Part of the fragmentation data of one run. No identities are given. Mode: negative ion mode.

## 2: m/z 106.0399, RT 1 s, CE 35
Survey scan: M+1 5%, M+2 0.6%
59.995/1
64.018/11
65.013/14
79.029/1
106.040/100

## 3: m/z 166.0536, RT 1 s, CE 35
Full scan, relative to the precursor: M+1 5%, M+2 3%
79.956/47
80.964/4
166.053/100

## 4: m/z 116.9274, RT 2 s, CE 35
73.028/1
90.008/3
99.925/20
116.927/100

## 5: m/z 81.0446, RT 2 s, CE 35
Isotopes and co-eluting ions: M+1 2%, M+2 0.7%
64.018/5
65.013/17
81.045/100

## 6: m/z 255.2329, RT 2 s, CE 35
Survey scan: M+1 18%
255.233/100

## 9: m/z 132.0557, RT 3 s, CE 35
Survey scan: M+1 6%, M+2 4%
64.018/6
65.013/14
67.029/71
81.045/17
91.029/100
93.000/6
105.045/33
132.056/95

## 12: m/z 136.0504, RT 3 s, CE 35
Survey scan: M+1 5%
63.961/18
65.013/35
65.997/18
67.029/23
77.013/19
81.045/23
94.040/36
95.024/19
96.032/26
106.040/58
109.039/34
118.040/66
136.050/100

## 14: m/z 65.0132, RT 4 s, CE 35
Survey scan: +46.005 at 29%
64.005/2
64.969/1
65.013/100

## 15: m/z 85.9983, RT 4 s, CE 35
63.088/1
65.000/1
76.933/1
85.998/100

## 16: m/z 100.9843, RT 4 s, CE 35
56.026/27
56.994/98
58.029/43
60.992/57
74.993/100
82.018/24
84.950/33

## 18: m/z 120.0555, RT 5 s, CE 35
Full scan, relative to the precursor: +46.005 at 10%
61.987/5
65.013/3
65.997/2
66.076/1
66.913/1
74.987/1
79.029/5
79.956/1
93.008/2
93.044/1
102.922/2
103.919/2
105.032/2
120.056/100

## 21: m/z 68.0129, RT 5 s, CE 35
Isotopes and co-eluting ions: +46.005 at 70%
50.002/35
65.997/3
68.013/100

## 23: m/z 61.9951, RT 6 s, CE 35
61.987/100
61.995/23

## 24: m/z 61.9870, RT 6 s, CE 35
61.987/100
61.995/22

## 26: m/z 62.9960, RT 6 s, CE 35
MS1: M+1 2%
60.992/1
62.996/100

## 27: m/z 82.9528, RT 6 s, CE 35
66.958/5
82.953/100

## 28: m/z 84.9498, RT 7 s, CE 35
68.955/5
84.950/100

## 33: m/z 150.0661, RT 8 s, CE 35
58.029/5
65.013/11
66.009/6
67.029/100
68.951/6
71.981/7
81.045/36
82.029/12
91.029/37
108.019/7
108.056/76
109.039/75
110.047/10
123.019/11
123.055/9
150.066/55

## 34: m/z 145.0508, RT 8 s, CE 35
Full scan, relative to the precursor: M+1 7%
77.013/15
99.080/8
100.925/13
118.040/100
118.845/5
127.036/5
145.051/46

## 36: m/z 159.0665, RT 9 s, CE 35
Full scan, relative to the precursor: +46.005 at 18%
58.920/5
61.987/19
64.026/4
65.013/62
66.009/5
69.018/5
74.993/14
76.990/9
78.918/100
89.013/7
90.008/15
91.029/17
93.053/11
103.092/5
106.040/47
115.075/7
117.045/6
118.040/36
118.941/28
119.048/17
132.019/7
132.056/56
136.951/7
143.035/5
144.043/8
151.038/6
159.067/83

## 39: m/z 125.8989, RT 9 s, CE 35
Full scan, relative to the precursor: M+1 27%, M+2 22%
62.257/2
63.486/2
63.578/2
72.010/2
94.938/2
98.318/2
104.404/2
125.899/100

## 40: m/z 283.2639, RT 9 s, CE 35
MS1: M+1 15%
218.257/1
283.264/100

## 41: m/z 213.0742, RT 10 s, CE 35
63.961/9
64.969/20
65.968/1
66.965/1
92.049/3
93.053/4
136.043/3
137.046/2
141.000/4
142.004/4
146.097/1
147.100/7
148.112/1
149.115/11
156.011/1
157.015/2
213.078/100

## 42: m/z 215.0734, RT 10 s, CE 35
65.957/11
66.965/22
92.049/3
93.053/4
138.039/2
139.042/2
142.996/4
144.000/5
144.008/5
147.100/8
149.115/12
158.007/1
159.011/2
171.019/1
215.073/100

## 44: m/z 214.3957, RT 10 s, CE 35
63.961/7
64.969/11
65.957/51
66.965/100
92.049/30
138.038/20
142.996/39
146.096/36
148.112/56
149.116/6
150.119/7
158.007/16

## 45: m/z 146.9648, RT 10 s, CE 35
61.987/100
105.045/4

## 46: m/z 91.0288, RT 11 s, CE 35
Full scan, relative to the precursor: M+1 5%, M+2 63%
50.002/19
55.976/1
59.047/1
59.966/2
64.018/5
65.013/1
65.898/1
73.976/1
74.989/15
75.068/1
75.961/3
82.053/1
91.029/100

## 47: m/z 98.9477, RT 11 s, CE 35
82.953/2
98.948/100

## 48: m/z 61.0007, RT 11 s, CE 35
60.992/100

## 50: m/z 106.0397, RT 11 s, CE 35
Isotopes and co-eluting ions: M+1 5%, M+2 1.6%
59.995/2
64.018/11
65.013/17
106.040/100

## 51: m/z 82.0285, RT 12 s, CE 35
64.018/7
65.021/2
65.997/7
66.008/8
66.958/13
82.029/100

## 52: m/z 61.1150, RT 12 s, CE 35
60.992/100

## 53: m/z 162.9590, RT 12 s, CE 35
56.995/100
61.987/5
65.013/6
82.040/14
95.060/5
120.055/6
121.051/51
122.966/32
136.051/11
140.977/28
162.959/10

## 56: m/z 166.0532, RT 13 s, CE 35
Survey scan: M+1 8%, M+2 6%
79.956/48
80.964/4
166.053/100

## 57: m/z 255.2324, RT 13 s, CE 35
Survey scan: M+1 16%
255.233/100

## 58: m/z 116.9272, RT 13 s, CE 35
90.008/1
99.925/20
116.927/100

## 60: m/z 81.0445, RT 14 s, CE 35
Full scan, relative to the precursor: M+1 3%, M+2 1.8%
64.018/5
65.013/18
81.045/100

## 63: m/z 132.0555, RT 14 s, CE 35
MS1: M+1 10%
64.018/7
65.013/14
67.029/71
69.050/4
77.013/9
81.045/20
88.890/4
91.029/100
93.000/9
105.045/30
106.040/5
132.056/91

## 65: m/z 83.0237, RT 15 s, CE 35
66.958/35
83.024/100

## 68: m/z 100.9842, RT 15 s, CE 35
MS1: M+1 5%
56.995/100
58.029/37
60.992/79
74.992/48
84.950/40

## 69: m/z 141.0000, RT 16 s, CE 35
63.961/22
74.993/100
141.000/21

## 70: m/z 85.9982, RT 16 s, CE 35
66.043/1
69.014/2
71.967/2
72.011/1
85.998/100

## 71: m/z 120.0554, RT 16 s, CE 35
61.987/4
65.013/5
68.948/2
79.029/4
107.954/2
120.056/100

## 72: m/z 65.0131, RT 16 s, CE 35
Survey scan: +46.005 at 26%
50.004/1
65.013/100

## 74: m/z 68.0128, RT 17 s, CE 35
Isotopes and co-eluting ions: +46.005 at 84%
50.002/34
65.997/3
68.013/100

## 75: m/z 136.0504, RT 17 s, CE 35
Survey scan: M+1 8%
64.960/31
64.969/28
65.013/47
66.041/27
67.029/29
71.922/31
84.963/33
94.040/36
109.040/41
118.040/46
136.051/100

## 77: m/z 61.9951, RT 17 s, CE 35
60.992/1
61.987/100
61.995/35

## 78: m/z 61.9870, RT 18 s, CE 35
60.992/1
61.987/100
61.995/36

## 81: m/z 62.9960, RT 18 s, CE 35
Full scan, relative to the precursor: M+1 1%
62.996/100

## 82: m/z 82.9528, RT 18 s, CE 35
66.958/6
82.953/100

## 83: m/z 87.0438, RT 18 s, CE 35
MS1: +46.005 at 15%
69.068/3
72.017/4
72.975/3
87.044/100

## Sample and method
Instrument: Q Exactive
Sample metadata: method: HILIC negative mode DDA; run type: pooled QC; material: Marine particulate matter; chromatography: HILIC; SeQuant ZIC- pHILIC (150 x 2.1mm,5um)
Data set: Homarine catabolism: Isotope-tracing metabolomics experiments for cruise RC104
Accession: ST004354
